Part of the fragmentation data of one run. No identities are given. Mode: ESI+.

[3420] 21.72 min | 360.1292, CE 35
strong (>30%): 126.977 162.093 189.116 190.093 204.213 230.891 231.940 248.003 249.131 266.067 267.194 290.116 308.155 325.926
medium (5-30%): 105.007 128.097 144.958 146.085 161.078 186.217 203.102 213.050 250.108 289.157
weak (<5%): 106.075 185.095

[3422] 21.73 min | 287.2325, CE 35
strong (>30%): 86.084 130.077 132.136 182.153 200.058 241.291
medium (5-30%): 112.139 183.179 201.190 228.185 242.280

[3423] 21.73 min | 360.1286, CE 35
strong (>30%): 126.949 161.088 189.026 203.115 231.052 248.108 266.072 288.999 306.972 325.036
medium (5-30%): 105.099 145.103 185.073 230.246 249.037 324.404

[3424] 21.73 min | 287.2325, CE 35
strong (>30%): 86.018 132.071 133.166 183.235 200.134 201.126 229.260 242.293
medium (5-30%): 126.145 131.163 182.166 210.956 228.246 270.089

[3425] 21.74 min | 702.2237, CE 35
strong (>30%): 429.454 488.164 539.485 572.956 579.269 624.374 626.895 658.149 659.357 667.315 682.302 683.819 684.486
medium (5-30%): 358.341 398.148 432.194 444.989 549.340 563.606 569.071 578.135 614.252 615.982 628.797 638.422 640.359 664.538 666.213 674.422 681.099 692.273

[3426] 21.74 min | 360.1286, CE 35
strong (>30%): 127.058 162.073 189.080 190.164 204.177 230.996 231.962 248.084 249.032 250.030 266.075 267.097 290.090 308.167 325.967
medium (5-30%): 105.003 106.109 128.065 144.950 145.934 161.063 185.033 186.200 203.198 212.753 230.222 289.288

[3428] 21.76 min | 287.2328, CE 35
strong (>30%): 132.120 182.201 200.136 228.258 241.229
medium (5-30%): 133.170 183.167
weak (<5%): 210.114

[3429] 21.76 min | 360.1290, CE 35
strong (>30%): 126.961 161.131 189.055 203.132 230.931 248.108 266.012 288.971 306.952 324.971
medium (5-30%): 105.103 145.026 185.081 230.211 248.959

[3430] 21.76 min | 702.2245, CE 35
strong (>30%): 587.586 637.078 639.556 669.290 681.466 683.201 684.073
medium (5-30%): 252.126 341.265 360.204 380.434 400.310 402.387 407.862 428.918 433.121 442.070 445.024 448.296 458.377 490.187 526.418 537.609 548.199 558.330 573.572 579.226 580.143 598.141 598.872 625.408 638.033 655.229 664.338 678.605 684.773

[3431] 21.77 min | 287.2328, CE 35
strong (>30%): 87.099 131.120 132.148 183.232 201.170 229.215 242.190 270.192
medium (5-30%): 130.173 141.026 228.222
weak (<5%): 211.044

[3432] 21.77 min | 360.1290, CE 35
strong (>30%): 127.052 162.179 189.042 190.136 204.126 230.982 231.947 248.163 249.090 266.013 267.123 290.045 308.087 326.105
medium (5-30%): 105.006 106.102 128.121 145.022 146.134 161.152 185.100 186.125 203.246 213.130 249.964 307.073
weak (<5%): 343.076

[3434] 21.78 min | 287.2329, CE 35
strong (>30%): 130.172 182.136 200.096 241.251
medium (5-30%): 183.119 201.240 228.193 270.182
weak (<5%): 87.052

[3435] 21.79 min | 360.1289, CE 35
strong (>30%): 126.986 161.081 189.080 203.103 230.810 248.026 266.064 289.137 307.049 324.936
medium (5-30%): 105.022 145.052 185.039 249.055
weak (<5%): 212.092

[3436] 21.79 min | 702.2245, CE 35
strong (>30%): 340.990 370.706 429.257 445.075 577.292 581.044 585.468 615.325 642.392 654.514 656.387 657.711 666.449 681.229 682.177 683.275 684.114 685.276 693.211
medium (5-30%): 223.047 284.221 301.035 430.907 508.964 521.228 535.166 565.419 590.337 597.707 606.099 620.573 647.253 664.192 664.853 670.572 689.080

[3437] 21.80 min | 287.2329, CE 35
strong (>30%): 86.122 132.073 183.224 200.220 201.201 242.288 270.123
medium (5-30%): 130.079 141.141 182.175 228.110 229.283 252.104
weak (<5%): 127.146 148.097

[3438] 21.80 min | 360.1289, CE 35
strong (>30%): 126.965 128.116 161.131 162.111 189.028 190.089 204.215 230.964 231.909 248.232 249.109 250.079 266.045 267.131 290.069 308.017 326.154
medium (5-30%): 105.056 106.123 145.023 146.150 185.058 186.132 203.151 212.048 230.209 307.292 343.059
weak (<5%): 171.213

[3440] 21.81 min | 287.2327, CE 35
strong (>30%): 130.135 132.104 200.126 241.259
medium (5-30%): 112.127 126.156 201.161 228.206 270.209
weak (<5%): 140.124 183.188

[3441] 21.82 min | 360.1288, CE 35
strong (>30%): 127.041 161.061 189.059 203.074 230.829 248.088 248.967 266.074 289.180 307.056 325.048
medium (5-30%): 105.136 145.140 185.065 324.364
weak (<5%): 212.152

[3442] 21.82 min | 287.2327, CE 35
strong (>30%): 132.086 133.114 200.218 201.243 270.084
medium (5-30%): 127.142 130.072 131.078 141.161 148.122 182.236 228.269 229.227 241.146 252.109
weak (<5%): 126.135

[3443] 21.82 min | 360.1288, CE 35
strong (>30%): 126.930 128.003 189.099 190.097 204.212 230.930 231.929 247.996 249.023 265.982 267.115 289.960 308.078 325.959
medium (5-30%): 105.100 145.061 146.042 161.093 185.116 186.151 203.150 213.074 249.929 289.121 307.350 325.258 333.115 343.129

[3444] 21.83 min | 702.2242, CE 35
strong (>30%): 684.234
medium (5-30%): 249.101 264.291 445.081 449.408 454.190 464.497 470.183 476.004 531.385 535.372 540.157 544.824 561.016 581.287 590.169 597.244 598.244 607.161 608.299 615.820 625.119 628.810 656.160 656.934 657.618 658.377 662.209 669.235 681.340 682.043 682.706 683.388 693.334
weak (<5%): 563.155 641.575

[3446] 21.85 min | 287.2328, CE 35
strong (>30%): 132.117 182.212 200.079 241.270
medium (5-30%): 126.140 130.142 201.245 228.157 270.157

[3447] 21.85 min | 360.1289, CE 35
strong (>30%): 126.956 161.121 189.082 203.098 231.048 248.090 248.969 266.085 288.933 306.960 324.919
medium (5-30%): 105.048 145.106 185.109
weak (<5%): 108.067 212.198

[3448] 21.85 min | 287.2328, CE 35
strong (>30%): 132.083 201.211 270.115
medium (5-30%): 86.071 126.165 130.044 131.108 141.115 148.184 200.230 229.202 252.180
weak (<5%): 123.120 139.990 228.172

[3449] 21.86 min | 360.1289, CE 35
strong (>30%): 126.942 128.135 162.183 189.103 189.996 204.207 231.079 231.918 248.233 249.189 266.024 267.182 290.084 307.901 326.009
medium (5-30%): 105.099 144.880 146.090 161.151 186.155 203.147 230.240 249.957 325.318 343.161 351.930
weak (<5%): 134.127 185.104 213.243

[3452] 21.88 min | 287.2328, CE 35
strong (>30%): 86.113 132.102 241.241
medium (5-30%): 126.148 130.025 140.105 182.154 228.214 270.229
weak (<5%): 269.207

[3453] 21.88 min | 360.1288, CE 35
strong (>30%): 126.941 161.173 189.050 203.119 230.987 248.095 266.005 289.026 306.970 324.933
medium (5-30%): 104.953 145.076 185.078 230.215 249.021
weak (<5%): 212.087

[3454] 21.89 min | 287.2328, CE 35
strong (>30%): 132.005 201.238 270.112
medium (5-30%): 86.098 87.103 130.020 133.133 141.181 148.072 182.172 228.254 229.136 247.012 252.065
weak (<5%): 126.155

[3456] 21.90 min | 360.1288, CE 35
strong (>30%): 126.912 162.207 189.067 190.094 204.227 230.913 231.992 248.078 249.092 250.124 266.076 267.160 290.058 307.981 326.061
medium (5-30%): 104.978 105.908 128.050 144.964 146.001 161.145 185.216 186.166 203.172 257.199 324.878 340.221 342.996 345.258 351.731
weak (<5%): 171.060 273.302 344.260 352.930

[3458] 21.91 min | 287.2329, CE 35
strong (>30%): 86.107 132.148 200.187 241.278
medium (5-30%): 126.106 130.135 140.009 201.248 228.195 269.008 270.144
weak (<5%): 133.141

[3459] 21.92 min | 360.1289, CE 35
strong (>30%): 126.972 161.147 189.012 203.227 230.997 248.122 266.101 288.996 307.068 324.922
medium (5-30%): 105.084 145.127 185.063 230.192 249.044 342.165

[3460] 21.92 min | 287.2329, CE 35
strong (>30%): 201.136 242.217 270.098
medium (5-30%): 86.108 87.047 130.124 132.140 148.184 182.022 200.085 229.225 252.037
weak (<5%): 131.160 246.988

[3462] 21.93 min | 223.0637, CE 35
strong (>30%): 207.053
medium (5-30%): 209.129

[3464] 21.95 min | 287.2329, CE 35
strong (>30%): 130.043 132.069 182.190 200.152 241.244 270.162
medium (5-30%): 112.085 126.122 183.144 228.105 269.030
weak (<5%): 97.131 140.151 247.027

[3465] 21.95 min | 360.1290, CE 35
strong (>30%): 126.998 161.162 189.102 203.180 230.954 248.123 249.026 266.126 288.943 307.014 324.997
medium (5-30%): 105.058 144.987 185.049 230.267 324.334 342.256
weak (<5%): 212.044

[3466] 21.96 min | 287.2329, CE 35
strong (>30%): 201.187 242.161 270.138
medium (5-30%): 130.129 132.054 133.115 148.098 200.098 229.195 246.959 252.133
weak (<5%): 131.124 228.259

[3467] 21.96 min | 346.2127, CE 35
strong (>30%): 159.096 185.095 188.130 231.063 259.197
medium (5-30%): 130.102 132.065 187.041 205.065 241.143 242.121 287.134 300.281
weak (<5%): 199.205 269.109

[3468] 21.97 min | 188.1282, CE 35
strong (>30%): 170.161

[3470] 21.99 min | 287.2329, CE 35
strong (>30%): 130.150 132.152 200.117 241.260 270.141
medium (5-30%): 126.149 141.104 183.235 201.120 228.196 229.044 242.180 268.105 269.212
weak (<5%): 87.111 210.207 246.969 270.930

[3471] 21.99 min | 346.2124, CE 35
strong (>30%): 159.104 188.122 231.073 259.257
medium (5-30%): 130.116 132.154 185.122 187.143 205.156 241.106 242.194 287.262 300.315
weak (<5%): 199.133 269.224 270.266

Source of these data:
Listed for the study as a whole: Physcomitrium patens, blank sample
Instrument: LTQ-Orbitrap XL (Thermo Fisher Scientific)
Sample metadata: treatment: 18O treatment; tissue: gametophore; strain: Gransden
Title: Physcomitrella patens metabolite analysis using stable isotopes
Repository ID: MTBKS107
